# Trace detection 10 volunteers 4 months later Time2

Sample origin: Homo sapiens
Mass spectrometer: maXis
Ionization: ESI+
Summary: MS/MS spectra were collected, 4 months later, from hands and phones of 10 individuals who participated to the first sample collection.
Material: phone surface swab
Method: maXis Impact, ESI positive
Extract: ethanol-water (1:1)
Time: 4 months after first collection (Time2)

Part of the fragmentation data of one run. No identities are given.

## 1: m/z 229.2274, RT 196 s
strong (>30%): 184.170 229.228
medium (5-30%): 95.086 117.934 127.114 176.042 185.173 198.047 210.954 212.948

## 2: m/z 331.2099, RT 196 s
strong (>30%): 331.209
medium (5-30%): 109.023 111.079 207.064 212.080 215.070 227.131 280.122 316.138 329.192

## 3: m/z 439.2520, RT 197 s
strong (>30%): 89.059 166.095 175.098 188.101 210.115 221.139 282.151 312.100 415.196 437.226

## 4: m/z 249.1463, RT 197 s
strong (>30%): 156.995 161.100 163.114 176.174 182.106 201.103 215.070 219.082 249.146
medium (5-30%): 208.108

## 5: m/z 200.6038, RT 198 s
strong (>30%): 91.051 113.983 148.133 170.112 172.095 179.045 188.051 189.046 191.090 192.096

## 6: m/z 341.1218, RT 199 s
strong (>30%): 181.046 341.119
medium (5-30%): 90.977 91.058 169.051 171.112 233.078 263.049 310.085 339.174

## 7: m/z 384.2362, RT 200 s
strong (>30%): 365.854 382.232 384.236
medium (5-30%): 107.083 149.096 219.105 304.069 313.194 361.263 380.152

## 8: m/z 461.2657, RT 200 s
strong (>30%): 89.058 166.094 210.113 233.078 276.142 355.082 383.144 439.754 459.237 461.263

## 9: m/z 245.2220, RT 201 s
strong (>30%): 184.169 245.222
medium (5-30%): 115.072 185.172 200.105 202.132 205.134 214.088 215.056 227.130

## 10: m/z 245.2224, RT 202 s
strong (>30%): 184.169 245.221
medium (5-30%): 101.060 115.075 165.062 185.172 202.128 205.134 216.090 236.078

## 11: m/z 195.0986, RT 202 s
strong (>30%): 149.020 195.101
medium (5-30%): 138.057 147.069 171.048 174.057 176.079 181.014 185.080 191.054

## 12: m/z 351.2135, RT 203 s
strong (>30%): 351.215
medium (5-30%): 111.050 152.046 164.110 181.052 201.091 262.121 306.144 333.202 349.205

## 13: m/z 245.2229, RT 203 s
strong (>30%): 184.169 245.224
medium (5-30%): 83.082 111.042 167.030 186.091 225.096 226.162 227.137 229.103

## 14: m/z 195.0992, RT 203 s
strong (>30%): 195.098
medium (5-30%): 107.013 128.014 149.033 149.101 177.023 177.088 181.014 182.114 185.050

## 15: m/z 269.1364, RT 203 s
strong (>30%): 248.113 253.154 269.138
medium (5-30%): 116.987 173.097 173.141 197.126 199.109 214.033 241.085

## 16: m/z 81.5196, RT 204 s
strong (>30%): 79.016
medium (5-30%): 79.076 79.138 79.269

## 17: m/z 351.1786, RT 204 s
strong (>30%): 128.077 207.133 208.183 235.096 280.158 293.151 319.093 330.068 332.183 349.201

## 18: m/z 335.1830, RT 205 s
strong (>30%): 335.182
medium (5-30%): 124.079 172.062 177.089 187.135 243.132 246.164 262.081 295.110 308.087

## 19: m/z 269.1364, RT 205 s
strong (>30%): 96.086 99.081 135.076 205.116 208.108 222.147 269.134
medium (5-30%): 83.021 107.085 246.027

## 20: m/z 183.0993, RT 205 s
strong (>30%): 102.087 119.048 124.077 141.956 151.057 156.139 160.053 163.125 173.071 183.100

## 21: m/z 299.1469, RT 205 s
strong (>30%): 257.243 299.148
medium (5-30%): 83.084 95.081 105.062 107.046 109.098 229.074 231.114 269.078

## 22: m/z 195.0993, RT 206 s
strong (>30%): 195.098
medium (5-30%): 119.139 129.036 135.034 135.082 153.079 155.065 161.014 171.048 185.083

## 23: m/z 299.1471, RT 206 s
strong (>30%): 299.150
medium (5-30%): 91.055 95.086 98.020 133.107 135.124 159.020 223.166 257.253 264.779

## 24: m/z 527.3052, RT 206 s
strong (>30%): 133.087 166.090 177.112 210.120 245.076 450.275 481.282 525.299 525.334 527.300

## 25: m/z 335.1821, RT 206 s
strong (>30%): 262.090 335.184
medium (5-30%): 139.111 155.107 197.059 221.074 264.126 266.024 277.119 333.165

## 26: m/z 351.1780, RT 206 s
strong (>30%): 351.182
medium (5-30%): 101.060 129.092 171.074 235.092 293.136 294.153 299.774 301.130 331.174

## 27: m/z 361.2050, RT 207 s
strong (>30%): 361.205
medium (5-30%): 123.110 210.917 220.126 239.047 257.098 277.155 308.220 312.093 345.232

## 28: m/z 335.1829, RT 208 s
strong (>30%): 335.182
medium (5-30%): 107.087 129.068 167.071 186.005 210.114 273.197 275.123 290.214 333.167

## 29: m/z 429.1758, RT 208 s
strong (>30%): 217.110 429.173
medium (5-30%): 137.093 174.088 213.075 261.145 300.112 328.136 409.264 416.454

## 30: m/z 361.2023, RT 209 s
strong (>30%): 361.201
medium (5-30%): 80.054 161.092 163.109 199.098 239.163 249.149 303.164 305.184 342.185

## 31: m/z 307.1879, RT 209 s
strong (>30%): 86.095 93.067 159.070 171.161 194.098 247.171 249.086 266.193 285.067 307.189

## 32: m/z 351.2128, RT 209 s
strong (>30%): 235.095 317.077 332.665 333.203 349.191 351.213
medium (5-30%): 128.075 167.065 269.084 293.138

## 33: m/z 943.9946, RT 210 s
strong (>30%): 515.022 885.240 933.579 943.989
medium (5-30%): 123.039 332.117 439.174 483.235 692.143 940.432

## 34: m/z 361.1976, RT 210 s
strong (>30%): 239.162 361.201
medium (5-30%): 83.050 119.091 139.046 163.084 256.223 303.194 359.187 359.214

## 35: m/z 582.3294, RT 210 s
strong (>30%): 133.085 582.323
medium (5-30%): 89.061 102.064 177.112 199.125 208.131 221.144 265.161 580.336

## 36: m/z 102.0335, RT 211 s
strong (>30%): 79.018 88.023 97.027 100.030
medium (5-30%): 78.931 78.991 88.077 91.026 99.009 102.036

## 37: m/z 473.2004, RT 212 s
strong (>30%): 109.063 473.198
medium (5-30%): 124.081 169.109 202.094 276.147 421.256 430.876 435.250 461.270

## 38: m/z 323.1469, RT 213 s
strong (>30%): 323.146
medium (5-30%): 127.099 161.962 225.126 245.066 246.154 275.954 285.951 306.206 321.167

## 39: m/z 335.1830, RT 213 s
strong (>30%): 333.166 335.183
medium (5-30%): 122.065 164.043 173.050 176.068 179.147 204.074 208.812 209.048

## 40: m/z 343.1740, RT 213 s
strong (>30%): 99.047 139.107 163.080 165.062 204.105 219.022 283.148 290.058 327.149 341.212

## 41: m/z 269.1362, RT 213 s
strong (>30%): 123.077 138.101 175.116 197.062 207.110 210.186 216.105 227.213 267.161 269.138

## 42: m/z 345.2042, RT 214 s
strong (>30%): 345.204
medium (5-30%): 105.029 119.091 155.112 199.149 232.083 260.120 302.178 328.205 328.228

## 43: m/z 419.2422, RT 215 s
strong (>30%): 121.041 133.088 155.096 177.113 401.220 417.352 419.241
medium (5-30%): 111.048 195.105 223.183

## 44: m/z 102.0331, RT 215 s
strong (>30%): 79.016 88.022 97.027
medium (5-30%): 80.029 80.990 84.959 88.097 91.026 100.036 102.034

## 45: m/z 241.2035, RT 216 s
strong (>30%): 123.121 183.036 185.058 190.057 203.111 206.115 209.051 212.103 219.093 241.202

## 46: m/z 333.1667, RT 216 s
strong (>30%): 155.107 181.044 183.074 213.119 235.121 249.095 261.087 296.232 316.167 333.166

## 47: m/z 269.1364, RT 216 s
strong (>30%): 118.042 131.085 181.111 187.152 190.139 223.067 224.082 224.147 259.123 269.132

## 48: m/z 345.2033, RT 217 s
strong (>30%): 345.204
medium (5-30%): 155.099 201.086 229.055 245.069 252.104 277.095 285.130 328.125 328.237

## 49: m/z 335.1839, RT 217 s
strong (>30%): 130.069 147.115 226.130 236.108 245.066 247.101 274.086 282.110 333.167 335.184

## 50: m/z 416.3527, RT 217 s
strong (>30%): 416.352
medium (5-30%): 309.213 401.223
weak (<5%): 125.099 166.089 177.139 211.099 271.112 313.215 359.340

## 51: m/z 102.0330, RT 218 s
strong (>30%): 79.017 82.023 88.021 91.024 97.029 100.026
medium (5-30%): 82.981 84.961 90.925

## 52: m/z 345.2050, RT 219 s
strong (>30%): 343.264 345.202
medium (5-30%): 123.081 135.112 163.071 188.076 188.977 189.103 205.087 288.159

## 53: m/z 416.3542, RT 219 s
strong (>30%): 416.351
medium (5-30%): 170.088 215.131 235.124 291.100 361.233 383.150 397.232 399.219 414.244

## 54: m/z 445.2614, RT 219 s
strong (>30%): 445.259
medium (5-30%): 119.065 177.057 177.115 199.123 370.165 387.257 427.264 443.186 443.239

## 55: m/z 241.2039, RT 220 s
strong (>30%): 241.204
medium (5-30%): 123.117
weak (<5%): 84.079 135.078 139.109 140.144 189.070 205.173 210.100 226.190

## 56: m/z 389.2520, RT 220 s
strong (>30%): 389.252
medium (5-30%): 387.200 387.228
weak (<5%): 236.111 292.081 343.179 373.196 380.420 387.218 387.258

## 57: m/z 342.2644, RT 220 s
strong (>30%): 342.264
medium (5-30%): 123.116
weak (<5%): 121.093 140.140 173.128 199.112 228.865 233.194 312.201 340.254

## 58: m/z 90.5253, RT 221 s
strong (>30%): 79.017 88.022
medium (5-30%): 87.957 88.103 88.125

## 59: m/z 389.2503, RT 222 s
strong (>30%): 387.235 389.250
medium (5-30%): 149.021 216.160 234.134 255.118 343.180 359.219 373.195 387.154

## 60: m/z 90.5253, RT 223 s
strong (>30%): 79.017 88.022
medium (5-30%): 86.112 87.006 88.000 89.022
